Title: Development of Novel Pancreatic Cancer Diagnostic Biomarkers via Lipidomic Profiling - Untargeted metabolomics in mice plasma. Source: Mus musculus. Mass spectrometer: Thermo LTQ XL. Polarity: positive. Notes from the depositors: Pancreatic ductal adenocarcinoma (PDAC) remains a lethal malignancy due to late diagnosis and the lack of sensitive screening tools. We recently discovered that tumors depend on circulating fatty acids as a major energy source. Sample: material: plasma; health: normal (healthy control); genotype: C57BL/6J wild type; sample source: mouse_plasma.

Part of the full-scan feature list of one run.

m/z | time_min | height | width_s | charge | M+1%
229.140 | 1.46 | 2.7e6 | 6 | - | -
207.158 | 1.47 | 3.2e6 | 7 | - | -
359.202 | 1.50 | 1.4e6 | 10 | - | -
391.228 | 1.51 | 1.2e6 | 3 | - | -
289.097 | 1.55 | 2.6e6 | 9 | - | -
267.115 | 1.56 | 6.7e6 | 9 | 1 | 13
301.099 | 1.56 | 2.6e6 | 8 | - | -
323.081 | 1.56 | 9.6e5 | 2 | - | -
421.315 | 1.57 | 9.1e5 | 4 | - | -
168.047 | 1.60 | 1.2e7 | 9 | 1 | 9
228.195 | 1.60 | 1.2e6 | 4 | - | -
373.218 | 1.62 | 1.7e6 | 6 | - | -
405.244 | 1.62 | 2.3e6 | 6 | - | -
61.064 | 1.66 | 6.4e6 | 171 | - | -
398.239 | 1.69 | 9.9e6 | 28 | - | -
376.258 | 1.70 | 6.9e7 | 14 | 1 | 23
751.509 | 1.70 | 1.9e6 | 10 | 1 | 46
393.284 | 1.77 | 2.2e7 | 16 | 1 | 22
399.243 | 1.77 | 2.1e6 | 20 | - | -
449.347 | 1.77 | 8.7e5 | 16 | - | -
79.075 | 1.81 | 2.0e6 | 114 | - | -
421.315 | 1.81 | 1.0e6 | 18 | - | -
419.259 | 1.81 | 2.4e6 | 7 | - | -
373.218 | 1.81 | 1.2e6 | 8 | - | -
387.233 | 1.81 | 1.1e6 | 8 | - | -
121.122 | 1.86 | 1.6e7 | 115 | 1 | 7
103.111 | 1.86 | 9.0e6 | 115 | 1 | 8
616.173 | 1.97 | 2.9e6 | 12 | - | -
617.177 | 1.99 | 1.1e6 | 12 | - | -
433.275 | 2.03 | 1.7e6 | 9 | - | -
387.233 | 2.03 | 1.0e6 | 8 | - | -
145.016 | 2.12 | 1.3e6 | 75 | - | -
392.253 | 2.17 | 1.5e6 | 8 | - | -
414.234 | 2.17 | 7.7e5 | 6 | - | -
260.236 | 2.23 | 1.7e6 | 7 | - | -
239.160 | 2.26 | 8.7e5 | 10 | - | -
199.168 | 2.26 | 5.8e5 | 19 | - | -
401.249 | 2.31 | 9.0e5 | 8 | - | -
447.290 | 2.32 | 1.7e6 | 8 | - | -
433.275 | 2.32 | 5.8e5 | 6 | - | -
135.101 | 2.33 | 9.8e5 | 90 | - | -
398.240 | 2.37 | 4.2e5 | 5 | - | -
205.074 | 2.46 | 1.1e6 | 65 | - | -
280.161 | 2.53 | 4.7e5 | 10 | - | -
157.083 | 2.57 | 6.0e5 | 45 | - | -
415.264 | 2.58 | 5.4e5 | 5 | - | -
461.306 | 2.58 | 1.2e6 | 8 | - | -
277.179 | 2.61 | 5.2e5 | 3 | - | -
274.273 | 2.62 | 9.3e5 | 11 | - | -
235.168 | 2.66 | 5.1e5 | 4 | - | -
288.288 | 2.78 | 6.2e6 | 13 | 1 | 17
260.230 | 2.89 | 1.6e6 | 5 | - | -
259.189 | 2.90 | 9.0e6 | 11 | 1 | 15
281.171 | 2.90 | 5.8e6 | 10 | 1 | 14
185.116 | 2.90 | 8.0e5 | 7 | - | -
279.158 | 2.93 | 6.8e6 | 11 | 1 | 16
205.084 | 2.93 | 1.8e6 | 10 | - | -
301.140 | 2.94 | 7.6e6 | 11 | 1 | 16
149.023 | 2.95 | 4.3e6 | 17 | - | -
393.309 | 3.05 | 3.9e7 | 6 | 1 | 25
415.291 | 3.05 | 5.0e6 | 7 | 1 | 23
200.200 | 3.06 | 1.2e6 | 5 | - | -
290.283 | 3.10 | 4.9e6 | 10 | 1 | 20
352.305 | 3.15 | 3.4e6 | 6 | - | -
349.233 | 3.15 | 2.0e6 | 6 | - | -
344.278 | 3.16 | 1.7e6 | 5 | - | -
309.202 | 3.28 | 5.1e7 | 8 | 1 | 17
199.168 | 3.28 | 4.2e7 | 7 | 1 | 12
287.220 | 3.28 | 2.5e7 | 7 | 1 | 17
304.247 | 3.28 | 2.0e7 | 8 | 1 | 17
111.116 | 3.28 | 1.7e7 | 7 | 1 | 10
325.176 | 3.28 | 3.2e6 | 5 | - | -
69.069 | 3.28 | 2.3e6 | 6 | - | -
329.257 | 3.38 | 8.9e5 | 2 | - | -
179.063 | 3.43 | 9.0e5 | 13 | - | -
205.085 | 3.45 | 8.2e5 | 15 | - | -
302.143 | 3.45 | 7.6e5 | 11 | - | -
280.161 | 3.45 | 6.5e5 | 11 | - | -
468.306 | 3.49 | 9.6e5 | 5 | - | -
542.321 | 3.49 | 6.3e5 | 3 | - | -
157.083 | 3.51 | 5.2e5 | 4 | - | -
518.322 | 3.52 | 2.2e6 | 5 | - | -
590.487 | 3.52 | 1.0e6 | 3 | - | -
351.321 | 3.57 | 7.8e5 | 4 | - | -
135.101 | 3.59 | 7.9e5 | 33 | - | -
516.303 | 3.59 | 9.8e5 | 3 | - | -
494.321 | 3.60 | 4.8e6 | 5 | 1 | 23
569.339 | 3.63 | 8.4e5 | 2 | - | -
522.343 | 3.67 | 9.0e5 | 2 | - | -
228.231 | 3.68 | 1.6e6 | 5 | - | -
316.320 | 3.71 | 2.1e6 | 13 | - | -
568.336 | 3.72 | 4.2e6 | 4 | 1 | 32
566.319 | 3.73 | 8.1e5 | 3 | - | -
544.337 | 3.74 | 8.2e6 | 6 | 1 | 32
520.337 | 3.78 | 3.4e7 | 5 | 1 | 29
200.200 | 3.78 | 1.2e6 | 6 | - | -
115.344 | 3.78 | 8.3e5 | 4 | - | -
542.318 | 3.80 | 2.2e6 | 10 | 1 | 29
214.252 | 3.82 | 1.2e6 | 9 | - | -
79.075 | 3.88 | 2.0e6 | 52 | - | -
122.125 | 3.88 | 1.2e6 | 41 | - | -
255.242 | 3.91 | 7.8e6 | 4 | 1 | 15
301.139 | 3.91 | 1.3e6 | 8 | - | -
546.353 | 3.94 | 2.5e6 | 3 | - | -
522.352 | 3.94 | 4.8e6 | 3 | 1 | 29
496.337 | 3.99 | 5.4e7 | 6 | 1 | 26
991.666 | 3.99 | 1.1e6 | 3 | - | -
518.319 | 4.02 | 3.2e6 | 8 | - | -
355.282 | 4.03 | 3.3e6 | 3 | - | -
337.272 | 4.03 | 3.2e6 | 4 | - | -
377.264 | 4.03 | 2.2e6 | 4 | - | -
280.262 | 4.05 | 1.7e6 | 7 | - | -
522.352 | 4.10 | 1.7e7 | 8 | 1 | 29
318.314 | 4.10 | 1.8e6 | 9 | - | -
544.335 | 4.11 | 1.8e6 | 9 | - | -
372.309 | 4.11 | 1.2e6 | 2 | - | -
316.319 | 4.13 | 1.6e6 | 8 | - | -
269.257 | 4.15 | 3.2e6 | 4 | - | -
256.262 | 4.20 | 1.5e7 | 5 | 1 | 19
230.247 | 4.20 | 6.4e6 | 17 | - | -
325.309 | 4.20 | 5.3e6 | 13 | - | -
283.262 | 4.21 | 1.9e6 | 7 | - | -
313.272 | 4.21 | 1.8e6 | 2 | - | -
510.353 | 4.21 | 1.4e6 | 2 | - | -
282.278 | 4.27 | 4.2e7 | 5 | 1 | 19
304.260 | 4.27 | 8.1e6 | 4 | - | -
365.301 | 4.27 | 3.4e6 | 12 | - | -
301.140 | 4.27 | 2.0e6 | 18 | - | -
149.022 | 4.27 | 1.4e6 | 13 | - | -
228.231 | 4.31 | 1.9e7 | 6 | 1 | 15
379.280 | 4.31 | 5.6e6 | 4 | - | -
339.288 | 4.32 | 5.6e6 | 3 | - | -
357.298 | 4.32 | 3.0e6 | 3 | - | -
353.265 | 4.32 | 2.0e6 | 3 | - | -
524.369 | 4.32 | 4.3e6 | 4 | - | -
337.281 | 4.38 | 1.6e7 | 3 | 1 | 19
240.267 | 4.38 | 2.9e6 | 4 | - | -
283.273 | 4.39 | 5.7e7 | 5 | 1 | 18
518.319 | 4.39 | 2.2e6 | 2 | - | -
546.350 | 4.40 | 6.6e6 | 5 | 1 | 26
524.368 | 4.44 | 2.1e7 | 7 | 1 | 29
79.075 | 4.45 | 1.3e6 | 6 | - | -
298.309 | 4.49 | 5.5e6 | 4 | - | -
242.247 | 4.53 | 5.1e6 | 5 | - | -
408.306 | 4.53 | 1.4e6 | 2 | - | -
270.278 | 4.54 | 1.2e7 | 4 | 1 | 19
228.195 | 4.54 | 6.6e6 | 4 | - | -
244.189 | 4.54 | 1.5e6 | 2 | - | -
297.288 | 4.59 | 5.5e6 | 4 | - | -
104.106 | 4.60 | 1.8e6 | 4 | - | -
371.099 | 4.61 | 6.6e6 | 7 | - | -
546.350 | 4.63 | 3.0e6 | 4 | - | -
351.296 | 4.63 | 2.3e6 | 2 | - | -
424.340 | 4.63 | 2.0e6 | 7 | - | -
413.264 | 4.64 | 1.8e7 | 7 | 1 | 26
306.275 | 4.64 | 4.0e6 | 2 | - | -
284.293 | 4.65 | 1.2e7 | 4 | - | -
391.283 | 4.67 | 2.4e7 | 12 | 1 | 26
149.023 | 4.67 | 4.0e6 | 14 | - | -
279.158 | 4.67 | 3.6e6 | 22 | - | -
310.309 | 4.70 | 1.5e7 | 4 | 1 | 20
371.314 | 4.70 | 1.2e7 | 6 | 1 | 24
473.315 | 4.70 | 5.0e6 | 4 | - | -
393.296 | 4.70 | 4.5e6 | 10 | - | -
332.292 | 4.70 | 4.4e6 | 7 | - | -
259.189 | 4.70 | 2.0e6 | 64 | - | -
358.309 | 4.72 | 4.0e6 | 3 | - | -
312.324 | 4.74 | 3.9e6 | 4 | - | -
298.309 | 4.77 | 1.7e6 | 3 | - | -
256.262 | 4.78 | 5.6e7 | 6 | 1 | 18
301.140 | 4.80 | 1.0e6 | 3 | - | -
336.324 | 4.83 | 2.3e6 | 6 | - | -
377.296 | 4.84 | 3.1e6 | 4 | - | -
311.304 | 4.85 | 6.8e7 | 5 | 1 | 21
365.312 | 4.85 | 9.8e6 | 5 | 1 | 22
268.299 | 4.85 | 3.4e6 | 6 | - | -
621.601 | 4.85 | 1.8e6 | 3 | - | -
381.286 | 4.86 | 2.3e6 | 4 | - | -
104.106 | 4.86 | 1.3e6 | 3 | - | -
371.314 | 4.89 | 8.7e5 | 5 | - | -
419.306 | 4.92 | 1.2e6 | 2 | - | -
301.139 | 4.93 | 1.5e6 | 16 | - | -
281.171 | 4.94 | 7.6e5 | 5 | - | -
326.340 | 4.96 | 8.9e6 | 5 | 1 | 23
462.144 | 4.98 | 1.7e6 | 4 | - | -
280.262 | 4.98 | 1.1e6 | 2 | - | -
282.277 | 4.98 | 9.7e5 | 11 | - | -
445.117 | 5.00 | 1.7e6 | 5 | - | -
270.278 | 5.02 | 6.6e6 | 10 | 1 | 18
298.309 | 5.03 | 1.8e7 | 4 | 1 | 22
407.384 | 5.04 | 6.4e6 | 12 | 1 | 21
104.106 | 5.04 | 9.6e5 | 7 | - | -
320.291 | 5.04 | 9.5e5 | 2 | - | -
79.075 | 5.07 | 8.8e5 | 6 | - | -
505.343 | 5.08 | 1.6e6 | 4 | - | -
179.063 | 5.09 | 2.4e6 | 27 | - | -
312.325 | 5.11 | 1.8e6 | 6 | - | -
675.673 | 5.17 | 2.8e6 | 5 | - | -
338.340 | 5.17 | 8.1e7 | 7 | 1 | 24
435.358 | 5.17 | 4.4e7 | 6 | 1 | 26
360.322 | 5.17 | 1.7e7 | 7 | 1 | 25
457.339 | 5.17 | 7.2e6 | 6 | - | -
323.233 | 5.17 | 4.5e6 | 6 | - | -
98.984 | 5.17 | 2.7e6 | 6 | - | -
376.296 | 5.17 | 2.2e6 | 4 | - | -
211.108 | 5.17 | 1.6e6 | 4 | - | -
366.321 | 5.24 | 2.2e6 | 4 | - | -
340.355 | 5.25 | 7.0e6 | 5 | 1 | 23
284.293 | 5.27 | 7.8e7 | 7 | 1 | 20
391.282 | 5.28 | 2.3e6 | 9 | - | -
279.158 | 5.29 | 2.0e6 | 16 | - | -
421.323 | 5.30 | 2.0e6 | 3 | - | -
149.022 | 5.30 | 1.6e6 | 14 | - | -
405.328 | 5.31 | 3.8e6 | 4 | - | -
259.189 | 5.32 | 1.7e6 | 19 | - | -
298.309 | 5.35 | 2.2e6 | 7 | - | -
400.340 | 5.36 | 2.0e6 | 18 | - | -
536.163 | 5.36 | 1.0e6 | 2 | - | -
242.283 | 5.45 | 4.7e6 | 14 | - | -
104.106 | 5.45 | 1.0e6 | 6 | - | -
425.360 | 5.53 | 4.7e7 | 17 | 1 | 28
447.342 | 5.53 | 1.8e7 | 20 | 1 | 28
313.236 | 5.53 | 1.6e6 | 17 | - | -
308.293 | 5.54 | 1.9e6 | 5 | - | -
281.210 | 5.56 | 3.6e6 | 17 | - | -
682.631 | 5.56 | 1.7e6 | 16 | - | -
871.697 | 5.56 | 9.1e5 | 4 | - | -
427.367 | 5.56 | 1.9e6 | 16 | - | -
463.316 | 5.60 | 3.7e6 | 10 | - | -
155.069 | 5.62 | 1.2e6 | 12 | - | -
429.370 | 5.62 | 1.0e6 | 3 | - | -
340.356 | 5.66 | 1.6e6 | 5 | - | -
366.371 | 5.69 | 2.1e6 | 5 | - | -
259.189 | 5.69 | 1.3e6 | 6 | - | -
281.171 | 5.75 | 1.1e6 | 2 | - | -
258.278 | 5.78 | 3.7e7 | 37 | 1 | 18
259.189 | 5.78 | 1.3e6 | 3 | - | -
79.075 | 5.78 | 8.1e5 | 39 | - | -
259.204 | 5.82 | 1.3e6 | 3 | - | -
391.282 | 5.82 | 8.9e5 | 24 | - | -
442.352 | 5.83 | 5.4e6 | 6 | 1 | 24
284.293 | 5.84 | 6.6e5 | 34 | - | -
312.325 | 5.85 | 1.8e6 | 5 | - | -
149.022 | 5.85 | 1.2e6 | 24 | - | -
413.264 | 5.85 | 6.3e5 | 13 | - | -
259.189 | 5.87 | 1.3e6 | 24 | - | -
157.083 | 5.87 | 6.4e5 | 24 | - | -
301.140 | 5.88 | 2.6e6 | 26 | - | -
281.171 | 5.88 | 1.4e6 | 19 | - | -
701.556 | 5.89 | 9.5e5 | 5 | - | -
135.101 | 5.92 | 5.8e5 | 22 | - | -
195.035 | 5.92 | 5.2e5 | 22 | - | -
115.317 | 6.01 | 3.9e5 | 2 | - | -
256.262 | 6.01 | 3.9e5 | 7 | - | -
143.045 | 6.08 | 3.3e5 | 6 | - | -
368.351 | 6.11 | 4.6e5 | 11 | - | -
757.553 | 6.12 | 4.2e5 | 6 | - | -
806.566 | 6.17 | 3.7e5 | 4 | - | -
256.262 | 6.20 | 4.0e5 | 6 | - | -
259.201 | 6.21 | 6.8e5 | 6 | - | -
424.449 | 6.21 | 6.3e5 | 4 | - | -
782.566 | 6.31 | 1.6e6 | 7 | 1 | 44
685.431 | 6.31 | 9.1e5 | 7 | - | -
756.549 | 6.32 | 1.2e6 | 6 | 1 | 48
663.450 | 6.32 | 5.8e6 | 5 | 1 | 42
379.352 | 6.35 | 8.4e6 | 7 | 1 | 23
703.571 | 6.35 | 2.9e6 | 4 | 1 | 43
104.106 | 6.35 | 7.2e5 | 11 | - | -
806.565 | 6.40 | 2.2e6 | 7 | 1 | 53
256.262 | 6.43 | 2.3e5 | 12 | - | -
259.189 | 6.44 | 3.4e5 | 12 | - | -
122.125 | 6.44 | 2.4e5 | 29 | - | -
301.140 | 6.44 | 2.1e5 | 3 | - | -
195.035 | 6.44 | 2.0e5 | 4 | - | -
782.566 | 6.49 | 2.2e6 | 6 | - | -
783.569 | 6.52 | 9.5e5 | 6 | 1 | 27
804.548 | 6.53 | 1.9e5 | 3 | - | -
179.063 | 6.53 | 1.5e5 | 2 | - | -
195.035 | 6.53 | 1.6e5 | 3 | - | -
77.207 | 6.61 | 1.4e5 | 2 | - | -
760.572 | 6.63 | 2.7e5 | 16 | - | -
115.314 | 6.70 | 1.5e5 | 4 | - | -
115.312 | 6.77 | 3.5e5 | 5 | - | -
429.370 | 6.80 | 5.0e5 | 10 | - | -
259.281 | 6.80 | 4.9e5 | 7 | - | -
259.202 | 6.80 | 3.7e5 | 6 | - | -
780.548 | 6.80 | 3.0e5 | 13 | - | -
195.035 | 6.80 | 2.6e5 | 10 | - | -
209.050 | 6.86 | 3.1e5 | 11 | - | -
135.101 | 6.86 | 2.1e5 | 13 | - | -
452.480 | 6.90 | 8.9e5 | 11 | - | -
369.349 | 6.96 | 1.5e7 | 7 | 1 | 30
758.566 | 6.96 | 4.1e6 | 8 | 1 | 45
784.581 | 6.96 | 2.0e6 | 10 | 1 | 47
782.566 | 6.96 | 7.2e5 | 8 | - | -
810.596 | 6.97 | 4.2e5 | 2 | - | -
259.201 | 7.00 | 7.1e5 | 7 | - | -
301.139 | 7.01 | 7.5e5 | 12 | - | -
104.106 | 7.01 | 6.0e5 | 8 | - | -
391.282 | 7.01 | 5.0e5 | 11 | - | -
279.158 | 7.04 | 6.7e5 | 13 | - | -
149.022 | 7.04 | 4.9e5 | 12 | - | -
281.170 | 7.04 | 3.6e5 | 6 | - | -
772.582 | 7.05 | 4.2e5 | 3 | - | -
272.293 | 7.06 | 1.0e6 | 12 | - | -
259.281 | 7.06 | 4.4e5 | 5 | - | -
834.596 | 7.10 | 4.6e5 | 4 | 1 | 51
734.566 | 7.10 | 4.0e5 | 4 | - | -
760.582 | 7.18 | 2.7e6 | 8 | 1 | 47
762.587 | 7.20 | 3.1e5 | 6 | - | -
782.563 | 7.20 | 1.8e5 | 6 | - | -
122.125 | 7.23 | 2.3e5 | 26 | - | -
810.596 | 7.28 | 1.1e6 | 7 | 1 | 47
383.365 | 7.28 | 3.4e5 | 6 | - | -
185.092 | 7.30 | 4.1e5 | 11 | - | -
143.045 | 7.30 | 3.6e5 | 13 | - | -
259.203 | 7.31 | 3.3e5 | 8 | - | -
281.171 | 7.32 | 2.1e5 | 7 | - | -
115.330 | 7.40 | 1.6e5 | 3 | - | -
786.595 | 7.44 | 2.0e6 | 20 | 1 | 48
115.332 | 7.48 | 2.5e5 | 2 | - | -
145.968 | 7.48 | 2.1e5 | 2 | - | -
421.399 | 7.54 | 3.0e5 | 8 | - | -
185.092 | 7.57 | 4.5e5 | 9 | - | -
143.045 | 7.57 | 3.7e5 | 5 | - | -
808.578 | 7.59 | 2.6e5 | 17 | - | -
259.281 | 7.60 | 3.1e5 | 17 | - | -
157.082 | 7.65 | 2.9e5 | 8 | - | -
115.343 | 7.67 | 3.4e5 | 2 | - | -
259.200 | 7.68 | 6.1e5 | 15 | - | -
480.511 | 7.73 | 2.7e6 | 11 | 1 | 34
104.106 | 7.75 | 4.9e5 | 18 | - | -
812.612 | 7.75 | 4.2e5 | 10 | - | -
259.201 | 7.78 | 7.0e5 | 4 | - | -
270.314 | 7.80 | 5.8e6 | 14 | 1 | 20
135.101 | 7.84 | 3.5e5 | 8 | - | -
195.035 | 7.87 | 3.9e5 | 25 | - | -
195.035 | 7.95 | 3.4e5 | 16 | - | -
272.293 | 7.98 | 3.1e5 | 3 | - | -
259.189 | 8.04 | 8.8e5 | 15 | - | -
494.527 | 8.04 | 5.5e5 | 5 | - | -
391.282 | 8.04 | 4.2e5 | 15 | - | -
135.101 | 8.06 | 3.9e5 | 15 | - | -
788.613 | 8.12 | 8.9e5 | 13 | - | -
789.616 | 8.15 | 4.4e5 | 6 | - | -
115.014 | 8.17 | 3.2e5 | 6 | - | -
494.527 | 8.24 | 4.5e5 | 7 | - | -
482.951 | 8.24 | 3.5e5 | 5 | - | -
195.035 | 8.28 | 4.0e5 | 5 | - | -
259.262 | 8.37 | 5.7e5 | 8 | - | -
259.281 | 8.42 | 5.4e5 | 12 | - | -
286.309 | 8.43 | 2.9e7 | 75 | 1 | 19
104.106 | 8.52 | 9.4e5 | 18 | - | -
259.189 | 8.60 | 1.2e6 | 24 | - | -
309.202 | 8.60 | 5.0e5 | 10 | - | -
647.456 | 8.65 | 1.3e6 | 11 | 1 | 42
309.202 | 8.72 | 5.0e5 | 3 | - | -
508.542 | 8.76 | 4.5e6 | 11 | 1 | 33
104.106 | 8.78 | 9.3e5 | 8 | - | -
391.282 | 8.83 | 7.5e5 | 47 | - | -
259.201 | 8.83 | 1.2e6 | 9 | - | -
309.202 | 8.83 | 5.7e5 | 8 | - | -
104.106 | 8.98 | 7.5e5 | 4 | - | -
463.445 | 9.02 | 1.4e7 | 10 | 1 | 27
309.202 | 9.04 | 5.3e5 | 6 | - | -
813.681 | 9.15 | 7.8e5 | 13 | - | -
104.106 | 9.23 | 7.9e5 | 5 | - | -
482.951 | 9.45 | 8.5e5 | 124 | - | -
104.106 | 9.48 | 8.1e5 | 7 | - | -
259.189 | 9.51 | 1.2e6 | 27 | - | -
369.350 | 9.52 | 1.4e6 | 58 | - | -
259.189 | 9.65 | 1.3e6 | 9 | - | -
259.189 | 9.88 | 1.3e6 | 31 | - | -
536.574 | 10.04 | 2.7e6 | 13 | 1 | 37
258.278 | 10.41 | 3.9e6 | 84 | 1 | 17
115.014 | 10.41 | 5.3e5 | 10 | - | -
104.106 | 10.57 | 7.7e5 | 6 | - | -
383.814 | 10.60 | 7.2e5 | 16 | - | -
104.106 | 10.78 | 6.1e5 | 4 | - | -
461.354 | 11.21 | 6.0e5 | 39 | - | -
115.014 | 11.49 | 5.4e5 | 65 | - | -
104.106 | 11.52 | 5.3e5 | 3 | - | -
83.046 | 11.61 | 5.0e5 | 3 | - | -
282.174 | 11.65 | 4.1e5 | 2 | - | -
629.577 | 11.76 | 6.4e5 | 14 | - | -
171.098 | 11.98 | 5.9e5 | 80 | - | -
115.014 | 11.99 | 5.6e5 | 17 | - | -
522.558 | 12.06 | 8.5e5 | 11 | - | -
544.539 | 12.06 | 5.7e5 | 4 | - | -
115.014 | 12.10 | 4.8e5 | 4 | - | -
79.075 | 12.10 | 5.4e5 | 3 | - | -
104.106 | 12.16 | 5.3e5 | 3 | - | -
83.046 | 12.17 | 5.5e5 | 3 | - | -
135.101 | 12.22 | 5.0e5 | 10 | - | -
414.267 | 12.26 | 4.4e5 | 4 | - | -
391.282 | 12.28 | 1.1e6 | 458 | - | -
279.158 | 12.42 | 1.7e6 | 352 | - | -
226.950 | 12.42 | 5.2e5 | 14 | - | -
171.098 | 12.43 | 5.6e5 | 192 | - | -
149.022 | 12.48 | 1.3e6 | 483 | - | -
